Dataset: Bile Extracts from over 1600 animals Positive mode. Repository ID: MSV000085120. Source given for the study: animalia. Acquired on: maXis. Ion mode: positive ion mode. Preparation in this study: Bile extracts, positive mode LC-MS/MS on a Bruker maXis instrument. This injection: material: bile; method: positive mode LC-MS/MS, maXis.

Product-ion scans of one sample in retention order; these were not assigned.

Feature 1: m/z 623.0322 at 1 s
331.9529   14
393.9714   23
413.9774   16
415.9735   13
455.9887   19
475.9944   24
477.9907   41
540.0065   100
558.0166   31
623.0314   83

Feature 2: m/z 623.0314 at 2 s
393.9702   22
413.9745   15
415.9700   15
455.9874   21
475.9940   23
477.9894   40
540.0074   100
541.0118   15
558.0173   36
623.0327   95

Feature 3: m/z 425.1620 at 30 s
159.0260   4
160.0230   7
164.1017   4
203.0512   48
204.0566   6
245.0402   6
245.0997   100
246.1069   11
247.1129   4
263.1230   5

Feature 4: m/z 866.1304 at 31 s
241.0734   2
245.0986   100
246.1048   11
261.0512   2
261.0723   2
487.9957   2
643.8828   2
644.0082   25
645.0215   6
646.0131   2

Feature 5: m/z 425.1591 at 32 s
116.0749   6
160.0303   6
201.0691   7
203.0541   59
204.0285   8
204.0605   6
245.0983   100
246.1049   13
251.0327   6
292.0276   5

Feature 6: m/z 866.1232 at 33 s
203.0510   2
245.0969   100
246.1007   16
291.0704   6
364.1350   2
458.0747   2
634.8407   2
644.0116   27
644.9767   3
645.0248   3

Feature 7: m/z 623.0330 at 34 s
331.9537   14
393.9696   25
413.9754   17
415.9711   14
455.9914   20
475.9933   24
477.9887   43
540.0055   100
558.0162   35
623.0304   94

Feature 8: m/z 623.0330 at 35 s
393.9698   23
413.9753   15
415.9733   17
455.9884   21
475.9926   27
477.9897   39
540.0067   100
541.0033   14
558.0187   31
623.0317   84

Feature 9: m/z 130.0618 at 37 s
102.0375   4
103.0536   13
128.0449   6
130.0620   100

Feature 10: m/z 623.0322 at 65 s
331.9533   15
393.9702   28
413.9783   17
455.9874   22
475.9938   21
477.9901   47
540.0062   100
541.0068   15
558.0205   35
623.0317   99

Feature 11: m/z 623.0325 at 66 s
331.9532   11
393.9705   24
413.9780   15
415.9696   14
455.9870   22
475.9957   23
477.9893   36
540.0073   100
558.0165   30
623.0327   85

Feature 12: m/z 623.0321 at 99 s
331.9529   12
393.9704   23
413.9775   15
415.9717   13
455.9883   20
475.9907   20
477.9905   37
540.0063   100
558.0176   32
623.0323   79
